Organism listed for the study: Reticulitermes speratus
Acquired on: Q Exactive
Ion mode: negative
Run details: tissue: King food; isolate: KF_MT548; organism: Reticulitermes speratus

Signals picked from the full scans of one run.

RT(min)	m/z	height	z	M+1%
3.34	400.8358	1.1e4	-	-
3.34	508.7823	8.9e3	-	-
3.34	422.8395	8.8e3	-	-
3.37	326.9109	2.6e4	-	-
3.37	550.7605	1.1e4	-	-
3.37	453.8606	1.0e4	-	-
3.37	445.8344	9.5e3	-	-
3.37	521.8156	8.8e3	-	-
3.37	420.7924	8.0e3	-	-
3.41	241.8835	2.8e4	-	-
3.41	395.8671	1.1e4	-	-
3.43	289.8871	1.8e4	-	-
3.46	405.8666	1.0e4	-	-
3.49	309.1726	4.5e4	-	-
3.52	324.9103	3.0e4	-	-
3.52	239.1299	2.4e4	-	-
3.52	424.8359	2.0e4	-	-
3.52	306.9392	2.0e4	-	-
3.52	534.8088	1.9e4	-	-
3.52	421.8415	1.5e4	-	-
3.52	420.8234	1.2e4	-	-
3.52	583.7488	1.2e4	-	-
3.52	350.9135	1.2e4	-	-
3.52	362.8666	1.2e4	-	-
3.52	396.8401	1.1e4	-	-
3.52	481.7961	1.0e4	-	-
3.52	538.7531	9.5e3	-	-
3.52	232.9263	9.0e3	-	-
3.58	294.9483	1.9e4	-	-
3.68	321.9068	1.7e4	-	-
3.68	369.8459	1.6e4	-	-
3.68	426.7998	1.4e4	-	-
3.68	471.7982	1.3e4	-	-
3.68	233.9476	1.3e4	-	-
3.68	328.8449	1.3e4	-	-
3.68	395.8163	1.2e4	-	-
3.68	354.8604	1.1e4	-	-
3.68	237.9085	1.0e4	-	-
3.68	382.8868	1.0e4	-	-
3.68	475.9898	9.7e3	-	-
3.68	317.8490	9.5e3	-	-
3.71	297.9025	1.1e4	-	-
3.77	230.9567	1.9e4	-	-
3.77	461.0072	1.0e4	-	-
3.77	538.8055	8.0e3	-	-
3.80	324.8478	3.1e4	-	-
3.80	537.7518	2.4e4	-	-
3.80	318.8927	1.7e4	-	-
3.80	396.8401	1.2e4	-	-
3.80	373.8503	1.0e4	-	-
3.83	289.9380	1.4e4	-	-
3.89	300.9106	9.2e3	-	-
3.92	371.0965	8.2e3	-	-
3.94	309.9227	1.4e4	-	-
3.94	499.7896	1.1e4	-	-
3.94	453.8425	1.0e4	-	-
3.97	340.8615	2.3e4	-	-
4.00	655.1534	1.2e4	-	-
4.03	291.8854	2.7e4	-	-
4.03	347.8743	1.0e4	-	-
4.03	283.9145	8.2e3	-	-
4.09	482.7940	2.7e4	-	-
4.09	424.8360	1.9e4	-	-
4.09	326.9054	1.5e4	-	-
4.09	408.8253	9.9e3	-	-
4.09	310.8668	8.1e3	-	-
4.13	408.8630	1.2e4	-	-
4.13	461.8084	9.9e3	-	-
4.15	369.8627	1.6e4	-	-
4.15	479.8061	9.0e3	-	-
4.15	538.8045	8.7e3	-	-
4.15	260.9033	8.6e3	-	-
4.18	339.8299	1.1e4	-	-
4.21	235.9215	1.4e4	-	-
4.21	330.8876	8.5e3	-	-
4.21	412.8560	8.3e3	-	-
4.23	465.8236	9.6e3	-	-
4.26	601.7212	1.1e4	-	-
4.26	453.8609	9.3e3	-	-
4.26	425.8662	8.0e3	-	-
4.29	266.9533	1.7e4	-	-
4.32	304.9092	2.3e4	-	-
4.32	287.2245	1.6e4	-	-
4.32	257.9606	9.1e3	-	-
4.34	228.9609	2.7e4	-	-
4.34	308.9373	2.4e4	-	-
4.37	466.8196	5.2e4	-	-
4.37	482.7925	3.2e4	-	-
4.37	386.8438	2.7e4	-	-
4.37	379.8796	1.6e4	-	-
4.37	618.7700	1.2e4	-	-
4.37	469.7983	1.1e4	-	-
4.37	424.8004	1.0e4	-	-
4.37	299.8271	9.6e3	-	-
4.37	583.7496	8.8e3	-	-
4.37	405.8507	8.3e3	-	-
4.40	328.8869	1.7e4	-	-
4.49	327.8790	2.3e4	-	-
4.49	308.9074	8.9e3	-	-
4.49	405.8669	8.2e3	-	-
4.49	339.8782	8.0e3	-	-
4.52	448.1774	1.1e4	-	-
4.52	530.1047	9.9e3	-	-
4.52	568.7748	8.6e3	-	-
4.52	383.8591	8.3e3	-	-
4.52	508.8016	8.0e3	-	-
4.55	296.9147	2.2e4	-	-
4.55	234.9135	1.1e4	-	-
4.61	355.1018	8.6e3	-	-
4.61	260.9033	8.0e3	-	-
4.63	297.9603	9.4e3	-	-
4.63	519.7825	9.2e3	-	-
4.63	422.8394	9.1e3	-	-
4.63	450.8694	9.0e3	-	-
4.63	400.8359	8.2e3	-	-
4.69	475.9897	8.5e3	-	-
4.78	363.9577	8.2e3	-	-
4.78	398.8409	8.0e3	-	-
4.81	335.8929	2.8e4	-	-
4.81	373.8502	1.1e4	-	-
4.83	363.8940	1.6e4	-	-
4.89	336.9327	1.9e4	-	-
4.89	492.8086	9.6e3	-	-
4.91	304.9091	2.1e4	-	-
4.91	420.8230	1.3e4	-	-
4.91	583.7494	1.0e4	-	-
4.91	502.7648	1.0e4	-	-
4.91	328.8315	9.6e3	-	-
4.91	257.9605	9.2e3	-	-
4.91	492.8250	8.0e3	-	-
4.95	314.8529	8.6e3	-	-
4.98	534.7860	9.5e3	-	-
5.04	248.9229	1.0e4	-	-
5.07	395.8670	9.7e3	-	-
5.07	475.8125	9.1e3	-	-
5.10	529.8058	5.1e4	-	-
5.10	515.7909	3.2e4	-	-
5.10	502.7830	2.2e4	-	-
5.10	346.8660	2.1e4	-	-
5.10	525.8103	1.6e4	-	-
5.10	508.8011	1.4e4	-	-
5.10	441.7916	1.4e4	-	-
5.10	366.8717	1.1e4	-	-
5.10	475.9896	1.0e4	-	-
5.10	455.8044	9.7e3	-	-
5.10	455.8655	8.7e3	-	-
5.10	552.7815	8.6e3	-	-
5.16	434.8077	8.6e3	-	-
5.16	412.8555	8.0e3	-	-
5.22	615.7157	8.0e3	-	-
5.24	280.9422	2.2e4	-	-
5.24	366.8890	1.2e4	-	-
5.24	367.8795	9.1e3	-	-
5.24	605.7396	8.6e3	-	-
5.33	567.7757	8.0e3	-	-
5.33	374.9918	8.0e3	-	-
5.41	270.9723	3.4e4	-	-
5.41	451.8465	9.5e3	-	-
5.47	458.0039	1.0e4	-	-
5.47	371.0966	9.0e3	-	-
5.55	343.8953	1.0e4	-	-
5.61	311.2245	9.8e3	-	-
5.64	335.9263	8.6e3	-	-
5.72	257.9606	9.5e3	-	-
5.72	445.8345	8.1e3	-	-
5.75	504.7822	7.2e4	-	-
5.75	416.8490	6.8e4	-	-
5.75	494.7948	6.5e4	-	-
5.75	239.9502	6.5e4	-	-
5.75	229.9378	6.5e4	-	-
5.75	299.9208	6.1e4	-	-
5.75	355.8635	6.1e4	-	-
5.75	611.7219	5.9e4	-	-
5.75	505.8049	5.4e4	-	-
5.75	432.8235	5.1e4	-	-
5.75	262.8595	4.9e4	-	-
5.75	377.8461	4.8e4	-	-
5.75	274.8604	4.6e4	-	-
5.75	453.8094	4.5e4	-	-
5.75	453.7924	4.5e4	-	-
5.75	521.8167	4.5e4	-	-
5.75	278.8546	4.5e4	-	-
5.75	253.9198	4.2e4	-	-
5.75	227.8949	4.2e4	-	-
5.75	456.7890	3.7e4	-	-
5.75	339.8596	3.7e4	-	-
5.75	313.8512	3.4e4	-	-
5.75	290.8553	3.3e4	-	-
5.75	459.7854	3.1e4	-	-
5.75	336.8815	2.9e4	-	-
5.75	538.8005	2.8e4	-	-
5.75	483.7971	2.8e4	-	-
5.75	360.8831	2.8e4	-	-
5.75	466.8375	2.7e4	-	-
5.75	369.8797	2.7e4	-	-
5.75	412.8555	2.6e4	-	-
5.75	434.8951	2.2e4	-	-
5.75	315.8511	2.2e4	-	-
5.75	317.8814	2.2e4	-	-
5.75	383.8584	1.9e4	-	-
